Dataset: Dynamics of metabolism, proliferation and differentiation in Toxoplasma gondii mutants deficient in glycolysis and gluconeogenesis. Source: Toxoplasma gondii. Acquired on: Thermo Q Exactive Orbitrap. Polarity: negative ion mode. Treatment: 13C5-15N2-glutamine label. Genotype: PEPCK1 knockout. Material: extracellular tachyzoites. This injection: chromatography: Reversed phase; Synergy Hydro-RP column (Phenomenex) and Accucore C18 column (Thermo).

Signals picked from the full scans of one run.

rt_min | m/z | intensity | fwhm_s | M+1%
14.82 | 695.392 | 4.8e5 | 1 | 50
14.82 | 666.416 | 3.6e5 | 5 | 50
14.84 | 536.252 | 3.5e5 | 4 | 31
14.84 | 478.293 | 6.5e6 | 4 | 26
14.84 | 546.281 | 8.0e5 | 4 | 25
14.86 | 395.238 | 6.2e5 | 5 | 22
14.86 | 571.288 | 3.9e5 | 9 | 31
14.86 | 385.209 | 4.6e5 | 5 | 20
14.86 | 616.325 | 4.0e5 | 5 | 34
14.87 | 516.184 | 5.5e5 | 5 | 40
14.89 | 540.331 | 6.8e5 | 7 | -
14.90 | 365.140 | 2.1e6 | 44 | -
14.91 | 433.127 | 5.7e5 | 26 | -
14.92 | 388.155 | 1.7e6 | 6 | 25
14.92 | 239.067 | 5.6e5 | 3 | 10
14.92 | 366.143 | 3.8e5 | 24 | 12
14.93 | 355.111 | 7.2e5 | 39 | -
14.93 | 229.180 | 6.2e5 | 4 | 16
15.00 | 233.154 | 6.9e6 | 3 | 17
15.04 | 594.963 | 8.7e5 | 14 | -
15.06 | 379.268 | 5.8e6 | 38 | -
15.06 | 418.279 | 1.2e6 | 25 | -
15.06 | 115.919 | 1.1e6 | 9 | -
15.11 | 115.919 | 1.2e6 | 2 | -
15.11 | 300.123 | 3.8e5 | 3 | -
15.12 | 380.271 | 1.2e6 | 39 | -
15.13 | 297.243 | 5.8e5 | 9 | 19
15.15 | 115.919 | 1.2e6 | 2 | -
15.15 | 127.039 | 7.5e5 | 5 | -
15.16 | 540.330 | 7.5e5 | 9 | 25
15.17 | 567.349 | 1.7e6 | 9 | -
15.17 | 437.286 | 5.4e5 | 6 | -
15.18 | 566.346 | 5.7e6 | 9 | -
15.18 | 311.183 | 1.5e6 | 4 | 18
15.19 | 243.196 | 1.2e7 | 3 | 14
15.19 | 436.283 | 2.2e6 | 6 | -
15.20 | 556.317 | 1.1e6 | 8 | 29
15.20 | 634.333 | 7.5e5 | 9 | 31
15.24 | 234.149 | 3.6e6 | 2 | 15
15.24 | 409.311 | 7.2e5 | 9 | 28
